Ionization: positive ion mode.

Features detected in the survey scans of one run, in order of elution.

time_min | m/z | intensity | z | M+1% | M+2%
6.83 | 1279.029 | 8.1e0 | - | - | -
6.86 | 102.091 | 9.8e0 | - | - | -
6.88 | 115.966 | 2.1e1 | - | - | -
6.91 | 110.020 | 2.3e1 | - | - | -
6.94 | 112.023 | 2.9e1 | - | - | -
6.94 | 100.509 | 1.5e1 | - | - | -
6.94 | 981.437 | 6.1e0 | - | - | -
6.99 | 186.959 | 4.6e1 | - | - | -
6.99 | 631.143 | 3.1e1 | - | - | -
6.99 | 111.983 | 2.8e1 | - | - | -
6.99 | 113.017 | 7.1e0 | - | - | -
6.99 | 141.963 | 5.6e1 | - | - | -
7.00 | 142.974 | 1.2e1 | - | - | -
7.02 | 130.970 | 7.8e1 | - | - | -
7.02 | 143.954 | 1.0e1 | - | - | -
7.03 | 112.015 | 3.7e1 | - | - | -
7.03 | 159.960 | 9.3e0 | - | - | -
7.04 | 497.159 | 1.1e2 | - | - | -
7.05 | 113.968 | 7.8e1 | - | - | -
7.06 | 128.954 | 6.3e1 | - | - | -
7.07 | 426.026 | 2.2e1 | - | - | -
7.08 | 714.077 | 3.6e1 | - | - | -
7.08 | 184.986 | 1.7e1 | - | - | -
7.10 | 141.960 | 5.1e1 | - | - | -
7.11 | 169.975 | 1.3e1 | - | - | -
7.13 | 391.149 | 1.3e1 | - | - | -
7.13 | 121.098 | 1.0e1 | - | - | -
7.13 | 839.345 | 1.0e1 | - | - | -
7.13 | 159.963 | 9.5e0 | - | - | -
7.14 | 213.157 | 7.7e1 | - | - | -
7.14 | 135.118 | 3.5e1 | - | - | -
7.15 | 714.379 | 7.7e1 | - | - | -
7.15 | 307.095 | 6.4e1 | - | - | -
7.15 | 159.120 | 5.9e1 | - | - | -
7.15 | 177.136 | 5.4e1 | - | - | -
7.15 | 692.359 | 4.2e1 | 1 | 44 | -
7.15 | 586.414 | 9.1e0 | - | - | -
7.15 | 346.265 | 6.4e1 | - | - | -
7.15 | 1704.917 | 2.4e1 | - | - | -
7.15 | 328.242 | 1.9e1 | - | - | -
